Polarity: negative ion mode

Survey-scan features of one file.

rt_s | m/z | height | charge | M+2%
347 | 789.293 | 1.1e1 | - | -
347 | 115.923 | 2.1e1 | - | -
347 | 600.236 | 9.1e0 | - | -
347 | 839.256 | 7.1e0 | - | -
347 | 101.945 | 3.8e0 | - | -
348 | 115.919 | 1.8e1 | - | -
348 | 112.987 | 9.1e0 | - | -
350 | 262.868 | 5.6e0 | - | -
351 | 537.319 | 5.0e0 | - | -
352 | 157.865 | 3.0e0 | - | -
352 | 190.936 | 8.3e0 | - | -
353 | 146.939 | 1.7e1 | - | -
353 | 100.934 | 1.3e1 | - | -
353 | 218.872 | 1.2e1 | - | -
353 | 577.325 | 7.1e0 | - | -
354 | 102.952 | 2.5e1 | - | -
354 | 492.100 | 8.1e0 | - | -
355 | 206.975 | 1.7e1 | - | -
356 | 491.132 | 1.4e1 | - | -
356 | 145.933 | 1.1e1 | - | -
356 | 431.124 | 1.1e1 | - | -
356 | 575.246 | 6.4e0 | - | -
357 | 118.932 | 6.1e0 | - | -
357 | 117.932 | 9.2e0 | - | -
358 | 633.269 | 3.8e1 | - | -
359 | 621.358 | 9.1e0 | - | -
359 | 969.247 | 3.1e1 | - | -
359 | 496.100 | 2.7e1 | - | -
359 | 1023.143 | 9.1e0 | - | -
360 | 578.040 | 2.9e1 | - | -
360 | 954.260 | 2.3e1 | - | -
360 | 1111.368 | 8.1e0 | - | -
360 | 118.995 | 8.1e0 | - | -
360 | 625.985 | 4.1e0 | - | -
360 | 571.030 | 2.3e1 | - | -
360 | 545.036 | 1.5e1 | - | -
360 | 530.036 | 1.4e1 | - | -
360 | 563.350 | 6.1e0 | - | -
361 | 518.086 | 2.5e1 | - | -
361 | 487.134 | 2.4e1 | - | -
361 | 115.923 | 2.3e1 | - | -
361 | 133.013 | 4.1e0 | - | -
361 | 587.048 | 1.9e1 | - | -
361 | 580.022 | 1.7e1 | - | -
361 | 344.902 | 1.4e1 | - | -
361 | 162.986 | 1.1e1 | - | -
361 | 100.938 | 1.1e1 | - | -
361 | 564.079 | 9.1e0 | - | -
361 | 134.866 | 4.8e0 | - | -
362 | 341.112 | 3.9e1 | - | -
362 | 558.063 | 1.2e1 | - | -
362 | 720.952 | 9.1e0 | - | -
362 | 475.460 | 1.3e1 | - | -
363 | 592.038 | 2.0e1 | - | -
363 | 462.104 | 9.1e0 | - | -
363 | 1024.136 | 7.1e0 | - | -
363 | 573.051 | 2.8e1 | - | -
363 | 532.043 | 2.4e1 | - | -
363 | 475.822 | 1.9e1 | - | -
363 | 586.066 | 1.3e1 | - | -
363 | 560.090 | 1.1e1 | - | -
363 | 178.979 | 9.1e0 | - | -
363 | 701.960 | 5.1e0 | - | -
364 | 115.919 | 2.1e1 | - | -
365 | 619.327 | 1.6e1 | - | -
365 | 561.323 | 5.1e0 | - | -
365 | 173.872 | 9.1e0 | - | -
366 | 661.248 | 1.0e1 | - | -
366 | 815.240 | 5.1e0 | - | -
366 | 101.934 | 4.4e0 | - | -
367 | 172.870 | 7.9e0 | - | -
368 | 218.874 | 8.1e0 | - | -
368 | 767.362 | 3.0e0 | - | -
368 | 112.987 | 8.1e0 | - | -
369 | 137.008 | 4.1e1 | - | -
369 | 145.935 | 1.4e1 | - | -
370 | 146.943 | 1.1e1 | - | -
370 | 677.124 | 1.0e1 | - | -
370 | 603.335 | 8.1e0 | - | -
370 | 117.932 | 2.0e1 | - | -
370 | 662.265 | 8.1e0 | - | -
370 | 187.860 | 5.1e0 | - | -
370 | 165.909 | 3.0e0 | - | -
371 | 134.987 | 1.1e1 | - | -
371 | 180.904 | 6.1e0 | - | -
371 | 352.855 | 5.2e0 | - | -
372 | 125.875 | 1.3e1 | - | -
372 | 262.862 | 9.1e0 | - | -
372 | 127.864 | 5.1e0 | - | -
372 | 592.172 | 2.6e1 | - | -
372 | 173.874 | 1.1e1 | - | -
372 | 123.902 | 9.6e0 | - | -
372 | 218.870 | 7.1e0 | - | -
373 | 736.117 | 5.1e0 | - | -
373 | 115.923 | 2.5e1 | - | -
373 | 103.920 | 1.1e1 | - | -
374 | 206.977 | 1.7e1 | - | -
374 | 172.877 | 6.8e0 | - | -
375 | 476.118 | 2.1e1 | - | -
375 | 100.934 | 1.4e1 | - | -
375 | 661.271 | 8.2e0 | - | -
376 | 520.321 | 2.3e1 | - | -
376 | 592.189 | 1.9e1 | - | -
376 | 118.998 | 6.6e0 | - | -
376 | 595.122 | 6.1e0 | - | -
377 | 114.938 | 7.1e0 | - | -
379 | 135.904 | 1.1e1 | - | -
379 | 127.873 | 1.4e1 | - | -
380 | 187.985 | 4.1e0 | - | -
380 | 112.989 | 7.1e0 | - | -
381 | 641.121 | 2.9e1 | 1 | -
381 | 476.116 | 1.0e1 | - | -
381 | 115.921 | 2.1e1 | - | -
382 | 127.878 | 1.1e1 | - | -
382 | 631.290 | 9.1e0 | - | -
382 | 199.862 | 4.1e0 | - | -
383 | 133.017 | 6.1e0 | - | -
383 | 206.973 | 2.0e1 | - | -
383 | 183.024 | 1.4e1 | - | -
383 | 439.032 | 1.1e1 | - | -
383 | 661.273 | 8.3e0 | - | -
383 | 563.360 | 8.0e0 | - | -
384 | 690.086 | 5.1e0 | - | -
385 | 492.107 | 1.2e1 | - | -
385 | 679.109 | 4.1e0 | - | -
385 | 102.950 | 2.7e1 | - | -
385 | 605.365 | 1.8e1 | - | -
385 | 595.120 | 1.4e1 | - | -
385 | 145.931 | 1.2e1 | - | -
385 | 118.995 | 8.1e0 | - | -
385 | 114.936 | 6.1e0 | - | -
386 | 162.842 | 7.1e0 | - | -
386 | 125.910 | 5.2e0 | - | -
386 | 469.778 | 4.1e0 | - | -
387 | 137.008 | 3.5e1 | - | -
387 | 453.194 | 1.2e1 | - | -
388 | 217.866 | 7.1e0 | - | -
389 | 183.015 | 1.3e1 | - | -
389 | 118.941 | 4.1e0 | - | -
390 | 623.212 | 3.7e1 | - | -
390 | 100.935 | 1.1e1 | - | -
390 | 122.901 | 4.1e0 | - | -
391 | 709.322 | 3.0e0 | - | -
391 | 206.979 | 1.8e1 | - | -
391 | 144.916 | 7.1e0 | - | -
392 | 102.950 | 2.6e1 | - | -
392 | 478.127 | 2.1e1 | - | -
392 | 623.199 | 1.8e1 | - | -
392 | 173.873 | 8.8e0 | - | -
392 | 162.979 | 8.1e0 | - | -
392 | 135.905 | 5.1e0 | - | -
392 | 805.282 | 3.0e0 | - | -
393 | 112.986 | 8.1e0 | - | -
394 | 225.112 | 8.1e0 | - | -
394 | 125.877 | 1.7e1 | - | -
394 | 134.990 | 1.3e1 | - | -
394 | 575.330 | 5.1e0 | - | -
395 | 612.094 | 7.1e0 | - | -
395 | 480.115 | 4.1e0 | - | -
396 | 134.893 | 8.1e0 | - | -
396 | 605.357 | 8.1e0 | - | -
397 | 218.869 | 1.0e1 | - | -
397 | 115.920 | 2.5e1 | - | -
398 | 162.986 | 1.3e1 | - | -
399 | 117.931 | 1.4e1 | - | -
399 | 723.312 | 3.0e0 | - | -
400 | 645.260 | 1.7e1 | - | -
400 | 145.929 | 1.0e1 | - | -
400 | 174.876 | 9.1e0 | - | -
400 | 178.980 | 1.0e1 | - | -
400 | 174.881 | 8.1e0 | - | -
401 | 744.221 | 6.1e0 | - | -
401 | 561.341 | 1.2e1 | - | -
401 | 118.994 | 7.1e0 | - | -
401 | 122.897 | 6.0e0 | - | -
402 | 135.902 | 4.1e0 | - | -
402 | 125.875 | 1.8e1 | - | -
402 | 146.940 | 1.5e1 | - | -
402 | 144.920 | 1.0e1 | - | -
403 | 134.994 | 8.8e0 | - | -
403 | 172.866 | 6.1e0 | - | -
404 | 162.982 | 1.1e1 | - | -
404 | 543.319 | 1.0e1 | - | -
404 | 125.879 | 1.6e1 | - | -
404 | 604.372 | 4.1e0 | - | -
405 | 127.871 | 1.3e1 | - | -
405 | 206.981 | 1.3e1 | - | -
405 | 112.991 | 7.6e0 | - | -
406 | 123.906 | 7.1e0 | - | -
406 | 101.944 | 6.1e0 | - | -
407 | 678.155 | 5.1e0 | - | -
407 | 605.355 | 7.7e0 | - | -
409 | 103.919 | 1.2e1 | - | -
409 | 545.329 | 5.1e0 | - | -
409 | 659.224 | 4.1e0 | - | -
409 | 134.890 | 9.1e0 | - | -
409 | 162.836 | 5.6e0 | - | -
410 | 102.952 | 2.5e1 | - | -
410 | 603.338 | 1.3e1 | - | -
411 | 134.991 | 1.4e1 | - | -
411 | 262.868 | 1.3e1 | - | -
412 | 157.869 | 6.1e0 | - | -
414 | 112.991 | 7.1e0 | - | -
414 | 160.845 | 7.0e0 | - | -
414 | 178.861 | 6.9e0 | - | -
415 | 162.844 | 9.3e0 | - | -
415 | 125.874 | 2.3e1 | - | -
415 | 162.987 | 1.3e1 | - | -
416 | 144.922 | 8.6e0 | - | -
416 | 517.278 | 1.2e1 | - | -
418 | 146.940 | 1.8e1 | - | -
418 | 103.922 | 1.6e1 | - | -
418 | 183.015 | 1.4e1 | - | -
418 | 160.898 | 8.1e0 | - | -
419 | 218.877 | 1.0e1 | - | -
419 | 125.878 | 2.0e1 | - | -
419 | 123.901 | 6.1e0 | - | -
419 | 129.938 | 2.0e0 | - | -
420 | 118.934 | 7.1e0 | - | -
420 | 138.883 | 3.1e0 | - | -
420 | 141.874 | 6.1e0 | - | -
420 | 122.899 | 5.1e0 | - | -
421 | 146.937 | 1.7e1 | - | -
421 | 127.876 | 1.7e1 | - | -
421 | 145.933 | 1.4e1 | - | -
421 | 190.929 | 9.5e0 | - | -
421 | 517.274 | 9.1e0 | - | -
422 | 170.831 | 8.0e0 | - | -
422 | 507.368 | 2.0e0 | - | -
423 | 100.935 | 2.1e1 | - | -
423 | 178.979 | 9.1e0 | - | -
423 | 112.989 | 5.1e0 | - | -
424 | 469.785 | 3.0e0 | - | -
424 | 206.979 | 2.5e1 | - | -
425 | 707.270 | 9.1e0 | - | -
425 | 125.921 | 8.1e0 | - | -
425 | 114.942 | 8.1e0 | - | -
425 | 187.847 | 3.0e0 | - | -
425 | 137.895 | 3.0e0 | - | -
426 | 217.867 | 1.2e1 | - | -
426 | 117.926 | 2.0e1 | - | -
426 | 190.932 | 8.1e0 | - | -
426 | 172.835 | 6.4e0 | - | -
426 | 114.933 | 4.1e0 | - | -
427 | 379.775 | 4.1e0 | - | -
427 | 561.337 | 4.1e0 | - | -
427 | 170.839 | 4.1e0 | - | -
427 | 152.900 | 3.0e0 | - | -
428 | 122.894 | 7.1e0 | - | -
428 | 152.908 | 3.0e0 | - | -
428 | 145.927 | 1.0e1 | - | -
428 | 164.841 | 4.5e0 | - | -
428 | 545.248 | 4.1e0 | - | -
428 | 535.720 | 3.0e0 | - | -
429 | 102.950 | 2.6e1 | - | -
429 | 127.870 | 1.7e1 | - | -
429 | 159.859 | 6.2e0 | - | -
429 | 153.876 | 5.1e0 | - | -
429 | 429.814 | 7.1e0 | - | -
429 | 104.931 | 3.0e0 | - | -
430 | 117.931 | 1.8e1 | - | -
430 | 135.901 | 7.1e0 | - | -
430 | 533.309 | 2.0e0 | - | -
430 | 114.945 | 9.1e0 | - | -
430 | 147.902 | 3.0e0 | - | -
431 | 119.916 | 4.1e0 | - | -
432 | 101.938 | 9.1e0 | - | -
432 | 174.885 | 6.7e0 | - | -
432 | 129.885 | 2.0e0 | - | -
432 | 100.934 | 2.0e1 | - | -
432 | 183.016 | 1.6e1 | - | -
432 | 103.920 | 1.2e1 | - | -
433 | 127.873 | 1.5e1 | - | -
433 | 160.845 | 7.1e0 | - | -
433 | 141.873 | 5.2e0 | - | -
433 | 159.877 | 5.1e0 | - | -
434 | 206.978 | 1.8e1 | - | -
435 | 161.869 | 6.4e0 | - | -
435 | 146.948 | 1.7e1 | - | -
435 | 145.930 | 1.4e1 | - | -
435 | 143.869 | 5.1e0 | - | -
435 | 163.913 | 4.1e0 | - | -
435 | 155.867 | 2.0e0 | - | -
436 | 557.706 | 2.0e0 | - | -
436 | 135.907 | 5.1e0 | - | -
437 | 218.865 | 1.1e1 | - | -
437 | 125.932 | 7.1e0 | - | -
437 | 103.922 | 1.7e1 | - | -
437 | 118.993 | 7.9e0 | - | -
438 | 162.983 | 1.7e1 | - | -
439 | 158.902 | 5.1e0 | - | -
439 | 242.181 | 3.3e1 | - | -
439 | 145.934 | 1.2e1 | - | -
439 | 476.104 | 1.2e1 | - | -
439 | 128.883 | 3.0e0 | - | -
440 | 115.922 | 3.1e1 | - | -
440 | 100.936 | 1.7e1 | - | -
440 | 162.892 | 4.1e0 | - | -
440 | 134.900 | 9.1e0 | - | -
441 | 197.813 | 8.1e0 | - | -
441 | 169.900 | 6.1e0 | - | -
441 | 147.896 | 4.4e0 | - | -
441 | 187.845 | 4.1e0 | - | -
441 | 112.984 | 4.1e0 | - | -
441 | 150.913 | 3.0e0 | - | -
442 | 173.877 | 1.5e1 | - | -
442 | 190.925 | 1.1e1 | - | -
442 | 174.873 | 9.0e0 | - | -
442 | 209.848 | 3.0e0 | - | -
442 | 215.877 | 7.1e0 | - | -
442 | 151.928 | 5.1e0 | - | -
443 | 144.926 | 1.5e1 | - | -
443 | 105.936 | 6.1e0 | - | -
443 | 114.939 | 8.0e0 | - | -
443 | 127.933 | 4.1e0 | - | -
444 | 458.151 | 1.4e1 | - | -
444 | 125.932 | 8.4e0 | - | -
444 | 125.875 | 1.9e1 | - | -
444 | 118.016 | 4.1e0 | - | -
445 | 178.981 | 1.0e1 | - | -
445 | 165.907 | 5.1e0 | - | -
445 | 205.908 | 3.0e0 | - | -
445 | 162.839 | 6.5e0 | - | -
445 | 425.138 | 3.0e0 | - | -
445 | 941.506 | 2.0e0 | - | -
446 | 242.176 | 1.9e1 | - | -
446 | 205.838 | 5.5e0 | - | -
446 | 677.124 | 5.1e0 | - | -
446 | 201.846 | 3.0e0 | - | -
446 | 543.749 | 3.0e0 | - | -
448 | 176.850 | 5.1e0 | - | -
448 | 138.010 | 3.0e0 | - | -
448 | 458.162 | 9.4e0 | - | -
448 | 123.905 | 7.8e0 | - | -
449 | 145.933 | 2.1e1 | - | -
449 | 134.990 | 1.1e1 | - | -
450 | 262.874 | 8.1e0 | - | -
450 | 103.925 | 1.5e1 | - | -
450 | 183.015 | 1.4e1 | - | -
450 | 114.934 | 9.1e0 | - | -
450 | 178.976 | 8.7e0 | - | -
450 | 1721.960 | 2.0e0 | - | -
451 | 141.871 | 7.2e0 | - | -
451 | 133.012 | 4.1e0 | - | -
451 | 197.805 | 3.0e0 | - | -
452 | 162.844 | 8.3e0 | - | -
452 | 169.878 | 3.0e0 | - | -
452 | 173.869 | 1.2e1 | - | -
453 | 146.939 | 1.5e1 | - | -
453 | 130.887 | 3.0e0 | - | -
454 | 157.874 | 4.1e0 | - | -
454 | 102.948 | 2.4e1 | - | -
454 | 183.015 | 1.5e1 | - | -
455 | 178.980 | 1.0e1 | - | -
455 | 174.828 | 6.1e0 | - | -
455 | 208.825 | 3.0e0 | - | -
455 | 117.929 | 2.0e1 | - | -
455 | 174.881 | 1.3e1 | - | -
455 | 118.926 | 4.1e0 | - | -
455 | 300.874 | 3.0e0 | - | -
456 | 162.981 | 1.6e1 | - | -
456 | 216.863 | 5.1e0 | - | -
456 | 172.870 | 7.1e0 | - | -
456 | 586.692 | 3.0e0 | - | -
456 | 134.867 | 3.0e0 | - | -
457 | 161.862 | 6.6e0 | - | -
457 | 112.983 | 6.1e0 | - | -
457 | 103.923 | 1.4e1 | - | -
457 | 183.021 | 1.0e1 | - | -
457 | 344.873 | 3.0e0 | - | -
458 | 122.896 | 5.1e0 | - | -
458 | 145.933 | 1.3e1 | - | -
458 | 187.979 | 7.1e0 | - | -
458 | 190.889 | 6.0e0 | - | -
458 | 847.488 | 3.0e0 | - | -
459 | 135.904 | 1.0e1 | - | -
459 | 159.981 | 2.0e0 | - | -
459 | 147.895 | 7.1e0 | - | -
459 | 233.914 | 4.1e0 | - | -
460 | 118.997 | 9.1e0 | - | -
460 | 112.988 | 6.1e0 | - | -
461 | 173.869 | 1.0e1 | - | -
461 | 142.945 | 4.1e0 | - | -
461 | 138.017 | 3.0e0 | - | -
462 | 147.890 | 3.0e0 | - | -
462 | 1302.262 | 2.0e0 | - | -
462 | 207.840 | 7.1e0 | - | -
462 | 112.984 | 7.1e0 | - | -
462 | 143.990 | 4.1e0 | - | -
462 | 161.913 | 3.0e0 | - | -
462 | 642.656 | 2.0e0 | - | -
463 | 146.940 | 2.0e1 | - | -
463 | 217.866 | 1.4e1 | - | -
463 | 925.435 | 2.0e0 | - | -
464 | 118.989 | 7.1e0 | - | -
464 | 329.235 | 4.1e0 | - | -
464 | 156.947 | 2.0e0 | - | -
464 | 117.928 | 2.1e1 | - | -
464 | 101.941 | 1.0e1 | - | -
464 | 134.894 | 9.1e0 | - | -
